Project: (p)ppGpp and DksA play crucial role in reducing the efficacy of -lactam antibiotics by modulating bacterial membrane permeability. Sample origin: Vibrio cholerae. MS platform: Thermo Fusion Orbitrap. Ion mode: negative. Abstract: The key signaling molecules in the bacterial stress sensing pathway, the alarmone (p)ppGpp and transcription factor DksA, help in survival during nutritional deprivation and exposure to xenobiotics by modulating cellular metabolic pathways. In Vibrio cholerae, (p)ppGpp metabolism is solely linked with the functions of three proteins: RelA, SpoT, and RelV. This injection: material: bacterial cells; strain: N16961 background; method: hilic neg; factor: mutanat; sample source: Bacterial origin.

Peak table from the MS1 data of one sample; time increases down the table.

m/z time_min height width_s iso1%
562.4843 0.67 5.0e3 21 -
212.9210 0.70 6.4e3 30 -
262.8483 0.73 5.7e3 7 -
372.6896 0.76 7.4e3 11 -
194.9058 0.79 9.9e3 9 -
177.9030 0.79 6.5e3 14 -
207.1391 0.79 5.1e3 27 -
334.7835 0.79 4.9e3 32 -
117.9285 0.82 2.3e4 11 -
115.9205 0.82 1.6e4 12 -
264.1403 0.82 1.5e4 5 -
118.9268 0.82 9.0e3 7 -
114.9339 0.82 8.8e3 12 -
169.8772 0.82 6.9e3 11 -
489.2778 0.85 6.4e4 7 32
255.8223 0.85 5.7e4 5 -
257.8193 0.85 5.7e4 7 -
349.2419 0.85 3.9e4 5 -
259.8165 0.85 2.0e4 7 -
399.1172 0.88 4.8e4 11 -
153.8686 0.88 4.6e4 11 -
367.2314 0.88 4.0e4 7 -
661.4399 0.88 3.9e4 7 -
758.4991 0.88 3.5e4 7 -
349.1092 0.88 3.4e4 5 -
471.2674 0.88 2.3e4 7 -
409.1459 0.91 6.6e4 7 -
363.1252 0.91 6.1e4 7 -
279.1640 0.91 4.1e4 7 -
756.5196 0.91 2.8e4 7 -
469.2845 0.91 2.5e4 7 -
284.1746 0.91 9.5e3 7 -
730.5032 0.94 6.3e4 7 -
307.1589 0.94 2.6e4 7 -
285.1344 0.94 6.0e3 7 -
817.4648 0.97 5.4e4 12 -
743.4878 0.97 5.3e4 7 -
554.3490 0.97 4.9e4 11 -
567.3561 0.97 3.3e4 7 -
663.4244 1.00 4.3e4 7 -
255.1811 1.03 6.3e4 7 -
733.4662 1.03 5.9e4 7 -
761.4980 1.03 5.4e4 7 -
655.5519 1.03 2.6e4 14 -
337.2360 1.06 6.0e4 7 -
205.1598 1.06 5.1e4 10 -
616.4700 1.06 4.8e4 7 -
315.2542 1.06 4.1e4 10 -
329.1659 1.06 3.7e4 9 -
617.2253 1.06 3.1e4 7 -
845.6596 1.06 2.7e4 10 -
686.9723 1.06 1.9e4 16 -
233.1548 1.09 6.5e4 10 -
627.5211 1.09 6.5e4 7 -
273.2075 1.09 5.5e4 7 -
311.1634 1.09 4.8e4 9 -
211.1340 1.09 4.3e4 10 -
255.1963 1.09 4.3e4 9 -
277.1661 1.09 3.6e4 9 -
787.4721 1.09 3.4e4 9 -
431.3376 1.09 3.3e4 5 -
871.4752 1.12 4.4e4 7 -
477.3441 1.12 3.9e4 5 -
240.0595 1.12 3.6e4 9 -
395.2442 1.14 5.5e4 5 -
192.0666 1.14 5.2e4 5 -
152.0352 1.14 5.0e4 16 -
422.2258 1.14 3.9e4 5 -
531.2600 1.14 2.5e4 7 -
224.0281 1.14 2.3e4 12 -
182.0458 1.17 6.1e4 9 -
139.1127 1.17 6.1e4 7 -
126.0171 1.17 2.9e4 9 -
227.1290 1.17 1.5e4 12 -
135.8946 1.20 5.3e4 18 -
445.1869 1.20 4.8e4 7 -
505.2081 1.20 3.9e4 7 -
155.0713 1.20 2.5e4 9 -
132.9000 1.20 2.5e4 10 -
315.1451 1.20 1.1e4 7 -
177.0920 1.20 1.0e4 12 -
673.4634 1.20 6.8e3 30 -
153.0192 1.23 6.0e4 7 -
772.5139 1.23 3.7e4 5 -
113.0606 1.23 2.7e4 9 -
317.1607 1.23 2.7e4 7 -
115.0035 1.23 2.5e4 9 -
199.1340 1.23 2.2e4 11 -
185.0819 1.23 1.6e4 9 -
357.1921 1.23 6.1e3 9 -
129.0919 1.26 4.4e4 32 -
257.1760 1.26 2.3e4 12 -
185.1183 1.26 2.2e4 9 -
177.0557 1.26 2.1e4 7 -
467.2440 1.26 1.3e4 28 -
201.1132 1.26 1.1e4 11 -
141.0920 1.26 1.1e4 32 -
243.1240 1.26 9.6e3 7 -
257.1395 1.26 9.3e3 11 -
259.1189 1.26 8.4e3 7 -
345.1558 1.26 8.1e3 7 -
287.1502 1.26 7.2e3 9 -
136.0402 1.29 6.2e4 9 -
167.0351 1.29 6.2e4 9 -
422.2319 1.29 5.4e4 7 -
145.0503 1.29 5.1e4 9 -
362.2549 1.29 4.9e4 5 -
464.2782 1.29 4.6e4 7 -
241.0732 1.29 4.5e4 7 -
340.1403 1.29 3.8e4 5 -
742.5396 1.29 3.5e4 12 45
135.0450 1.29 3.4e4 14 -
364.2706 1.29 3.3e4 7 -
436.2415 1.29 3.2e4 9 -
317.1266 1.29 2.4e4 7 -
145.0869 1.29 2.2e4 5 -
123.0450 1.29 2.1e4 5 -
122.0327 1.29 2.0e4 12 -
313.1294 1.29 1.9e4 7 -
259.1552 1.29 1.7e4 11 -
159.1025 1.29 1.6e4 9 -
122.0371 1.29 1.6e4 7 -
173.1182 1.29 1.5e4 11 -
199.0976 1.29 1.4e4 9 -
273.1345 1.29 1.3e4 11 -
832.5347 1.29 1.1e4 7 -
261.1345 1.29 9.2e3 7 -
127.0763 1.29 8.5e3 34 -
159.0661 1.29 8.2e3 12 -
548.2396 1.32 6.0e4 7 25
576.2710 1.32 5.6e4 7 24
704.4879 1.32 5.4e4 9 41
440.2424 1.32 5.4e4 7 -
407.2206 1.32 4.8e4 7 -
702.4719 1.32 4.8e4 9 52
80.9166 1.32 4.6e4 12 -
342.2400 1.32 4.6e4 7 -
78.9187 1.32 4.6e4 12 -
409.2363 1.32 4.6e4 9 20
238.0722 1.32 4.4e4 7 -
435.2520 1.32 4.3e4 9 -
466.2578 1.32 3.6e4 7 -
730.5034 1.32 3.4e4 9 39
227.0133 1.32 3.3e4 7 -
277.1559 1.32 3.2e4 7 -
634.4460 1.32 3.2e4 9 39
313.1196 1.32 3.0e4 7 -
728.5235 1.32 2.7e4 12 50
676.4564 1.32 2.7e4 9 -
466.2939 1.32 2.7e4 7 -
674.4773 1.32 2.6e4 9 42
438.2626 1.32 2.5e4 7 -
161.0818 1.32 2.4e4 11 -
536.2396 1.32 2.3e4 7 -
562.2553 1.32 1.6e4 7 -
534.2243 1.32 1.6e4 7 -
74.0245 1.32 1.4e4 7 -
506.3255 1.32 1.3e4 7 -
728.4878 1.32 1.3e4 7 -
678.4730 1.32 1.1e4 7 -
873.4903 1.32 1.1e4 7 -
171.0298 1.32 1.0e4 18 -
171.0661 1.32 7.6e3 23 -
712.4929 1.32 7.2e3 7 -
340.2254 1.32 6.2e3 19 -
314.2087 1.35 5.3e4 9 -
172.0978 1.35 4.4e4 9 -
158.0610 1.35 3.6e4 12 -
786.4703 1.35 3.1e4 11 53
717.5280 1.35 2.8e4 12 35
83.0500 1.35 2.8e4 14 -
224.1656 1.35 2.7e4 9 -
784.4541 1.35 2.7e4 11 -
552.2268 1.35 1.8e4 9 -
840.4802 1.35 1.7e4 9 -
772.4539 1.35 1.5e4 9 -
130.0872 1.35 1.4e4 25 -
524.1952 1.35 1.3e4 9 -
702.5089 1.35 1.2e4 14 -
770.4376 1.35 1.1e4 9 -
126.9970 1.35 1.0e4 9 -
399.2614 1.35 9.4e3 7 -
261.1280 1.35 6.5e3 18 -
158.0457 1.35 5.7e3 11 -
114.0559 1.35 5.2e3 18 -
117.0555 1.38 4.3e4 12 -
187.0248 1.38 3.2e4 14 -
760.4094 1.38 2.6e4 7 41
328.2244 1.38 2.6e4 9 -
526.2109 1.38 2.4e4 7 -
500.6577 1.38 2.0e4 11 -
157.0505 1.38 1.9e4 14 -
812.4855 1.38 1.8e4 11 -
99.0450 1.38 1.7e4 21 -
279.1483 1.38 1.3e4 21 -
190.0543 1.38 1.2e4 9 -
900.5021 1.38 1.2e4 5 -
344.2193 1.38 1.1e4 7 -
664.2873 1.38 1.1e4 7 -
898.4859 1.38 1.0e4 7 -
145.0140 1.38 9.1e3 16 -
85.0293 1.38 8.0e3 34 -
187.0098 1.38 6.5e3 7 -
176.0386 1.41 5.8e4 18 -
232.9755 1.41 3.9e4 16 -
202.9874 1.41 2.5e4 16 -
201.0255 1.41 2.2e4 16 -
91.0035 1.41 1.6e4 25 -
331.6400 1.41 8.7e3 9 -
142.9171 1.41 8.5e3 7 -
95.0249 1.41 8.0e3 11 -
339.0884 1.41 7.4e3 7 -
139.9754 1.41 7.3e3 11 -
625.5052 1.41 7.2e3 7 -
114.0195 1.41 7.1e3 21 -
180.0665 1.41 6.8e3 11 -
103.0035 1.41 6.5e3 7 -
673.9652 1.41 5.2e3 14 -
128.9594 1.44 6.5e4 14 -
133.0505 1.44 5.9e4 11 -
134.0471 1.44 5.9e4 16 -
174.0230 1.44 4.6e4 18 -
296.0824 1.44 4.3e4 14 -
340.1264 1.44 4.1e4 12 -
342.0879 1.44 3.9e4 12 -
143.9155 1.44 3.1e4 9 -
112.9878 1.44 3.0e4 16 -
231.9504 1.44 2.4e4 9 -
112.9855 1.44 2.2e4 14 -
234.9759 1.44 2.1e4 18 -
102.9566 1.44 1.8e4 9 -
229.9888 1.44 1.6e4 7 -
119.0168 1.44 1.4e4 18 -
958.5189 1.44 1.2e4 9 160
160.9412 1.44 9.9e3 7 -
374.2219 1.44 8.8e3 9 -
130.9572 1.44 8.7e3 34 -
218.9598 1.44 8.1e3 12 -
167.8775 1.44 7.9e3 9 -
116.0715 1.44 7.6e3 18 -
91.0300 1.44 6.8e3 21 -
208.0616 1.44 6.6e3 16 -
169.8771 1.44 5.3e3 7 -
382.8865 1.44 5.3e3 14 -
118.9306 1.47 5.5e4 9 -
132.9463 1.47 4.9e4 21 -
155.0016 1.47 3.9e4 23 -
294.1210 1.47 3.0e4 12 -
118.9181 1.47 2.7e4 21 -
747.5195 1.47 1.9e4 21 -
116.9723 1.47 1.7e4 21 -
93.0344 1.47 1.6e4 12 -
120.9276 1.47 1.5e4 9 -
134.9432 1.47 1.4e4 21 -
179.0381 1.47 1.3e4 19 -
106.0409 1.47 1.2e4 30 -
109.0406 1.47 1.1e4 27 -
247.9558 1.47 1.1e4 9 -
300.8693 1.47 1.1e4 7 -
236.9714 1.47 1.1e4 14 -
290.8406 1.47 9.0e3 7 -
118.9693 1.47 8.1e3 14 -
108.0215 1.47 7.0e3 16 -
143.0348 1.47 6.2e3 18 -
182.0459 1.47 5.4e3 7 -
317.0992 1.50 4.2e4 12 14
303.0836 1.50 2.7e4 9 -
138.0559 1.50 2.5e4 12 -
99.9256 1.50 2.1e4 28 -
135.9208 1.50 1.7e4 9 -
257.0780 1.50 1.7e4 9 -
119.9468 1.50 1.4e4 11 -
213.8799 1.50 9.1e3 9 -
71.0136 1.50 8.3e3 39 -
227.0049 1.50 8.3e3 14 -
158.9950 1.50 7.8e3 23 -
391.0212 1.50 7.5e3 27 -
285.2711 1.50 6.1e3 21 -
161.0454 1.50 5.7e3 19 -
163.8973 1.50 5.5e3 7 -
96.9696 1.53 5.5e4 16 -
406.6296 1.53 4.8e4 9 -
408.6269 1.53 4.3e4 9 -
259.8163 1.53 4.1e4 7 -
318.7202 1.53 3.8e4 9 -
480.5621 1.53 3.6e4 9 -
117.9285 1.53 3.4e4 18 -
314.7260 1.53 3.0e4 9 -
242.7904 1.53 2.8e4 9 -
392.6528 1.53 2.7e4 7 -
201.0405 1.53 2.5e4 19 -
201.8020 1.53 2.5e4 7 -
466.5854 1.53 2.3e4 7 -
390.6557 1.53 2.1e4 5 -
464.5881 1.53 2.0e4 9 -
240.7932 1.53 1.7e4 9 -
542.5152 1.53 1.7e4 7 -
98.9667 1.53 1.6e4 16 -
320.0737 1.53 1.6e4 9 -
554.4946 1.53 1.6e4 9 -
244.7874 1.53 1.5e4 9 -
630.4247 1.53 1.4e4 9 -
154.8686 1.53 1.3e4 11 -
114.9339 1.53 1.2e4 16 -
836.3587 1.53 9.5e3 7 -
688.3840 1.53 9.0e3 9 -
412.6215 1.53 8.7e3 9 -
118.9267 1.53 7.3e3 16 -
691.4559 1.53 6.8e3 19 -
137.9178 1.53 5.9e3 7 -
248.9734 1.53 5.4e3 16 -
139.0399 1.53 5.1e3 11 -
330.6999 1.55 6.4e4 9 -
132.9000 1.55 5.9e4 14 -
316.7230 1.55 4.5e4 9 -
482.5594 1.55 4.3e4 9 -
336.6915 1.55 4.2e4 9 -
268.0829 1.55 3.5e4 11 -
484.5567 1.55 3.0e4 9 -
231.0446 1.55 2.7e4 12 -
186.8285 1.55 2.5e4 12 -
556.4920 1.55 2.5e4 11 -
136.8928 1.55 2.5e4 12 -
410.6242 1.55 2.3e4 9 -
279.0569 1.55 2.0e4 12 -
558.4893 1.55 2.0e4 11 -
404.6325 1.55 2.0e4 9 -
645.4512 1.55 1.9e4 21 36
168.8575 1.55 1.7e4 9 -
788.4412 1.55 1.6e4 19 -
262.7589 1.55 1.6e4 11 -
168.8319 1.55 1.5e4 11 -
478.5650 1.55 1.4e4 9 -
257.1144 1.55 1.4e4 12 -
192.0336 1.55 1.3e4 19 -
320.7174 1.55 1.2e4 9 -
185.0567 1.55 1.2e4 19 -
166.8605 1.55 1.2e4 14 -
486.5543 1.55 1.1e4 12 -
94.9806 1.55 1.1e4 21 -
159.8451 1.55 1.1e4 14 -
323.0345 1.55 1.1e4 12 -
193.8155 1.55 1.1e4 7 -
156.8657 1.55 1.0e4 7 -
197.0568 1.55 8.7e3 21 -
220.0285 1.55 8.5e3 12 -
694.4748 1.55 7.4e3 16 -
748.5221 1.55 7.1e3 16 -
708.3521 1.55 6.8e3 9 -
188.0564 1.55 6.6e3 11 -
773.5344 1.55 6.5e3 14 -
617.4195 1.55 6.2e3 11 -
734.3941 1.55 5.9e3 9 -
380.8893 1.55 5.5e3 14 -
115.9205 1.58 6.5e4 16 -
277.0599 1.58 5.7e4 12 -
325.1845 1.58 4.4e4 60 -
166.8349 1.58 4.4e4 12 -
222.9681 1.58 3.9e4 14 -
208.9346 1.58 3.6e4 12 -
164.8378 1.58 3.0e4 12 -
170.9968 1.58 2.9e4 12 -
166.9837 1.58 2.7e4 18 -
166.8365 1.58 2.6e4 11 -
100.9334 1.58 2.3e4 16 -
300.1930 1.58 2.1e4 12 -
339.2001 1.58 2.0e4 27 -
96.9220 1.58 1.9e4 19 -
158.8466 1.58 1.6e4 14 -
202.9604 1.58 1.6e4 20 -
336.1698 1.58 1.5e4 11 -
161.8422 1.58 1.4e4 16 -
210.9317 1.58 1.4e4 11 -
144.9233 1.58 1.3e4 16 -
138.8899 1.58 1.0e4 9 -
221.9706 1.58 9.9e3 14 -
116.9207 1.58 9.3e3 12 -
644.4381 1.58 9.0e3 18 -
114.8940 1.58 8.9e3 20 -
312.1723 1.58 8.8e3 32 -
366.1803 1.58 8.7e3 12 -
204.9574 1.58 8.6e3 7 -
320.0657 1.58 8.1e3 11 -
220.0383 1.58 7.2e3 9 -
192.9586 1.58 6.7e3 16 -
166.8331 1.58 5.9e3 11 -
110.8997 1.61 4.6e4 28 -
762.4253 1.61 2.7e4 14 47
395.2750 1.61 2.3e4 51 -
87.0450 1.61 2.0e4 27 -
329.1527 1.61 1.2e4 60 -
134.8647 1.61 1.1e4 37 -
679.4115 1.61 1.0e4 11 -
134.8659 1.61 7.6e3 23 -
248.1739 1.61 7.2e3 18 -
124.0515 1.61 6.8e3 11 -
331.0948 1.61 6.5e3 12 -
136.9966 1.61 5.0e3 21 -
112.8969 1.64 3.9e4 57 -
159.9391 1.64 1.1e4 23 -
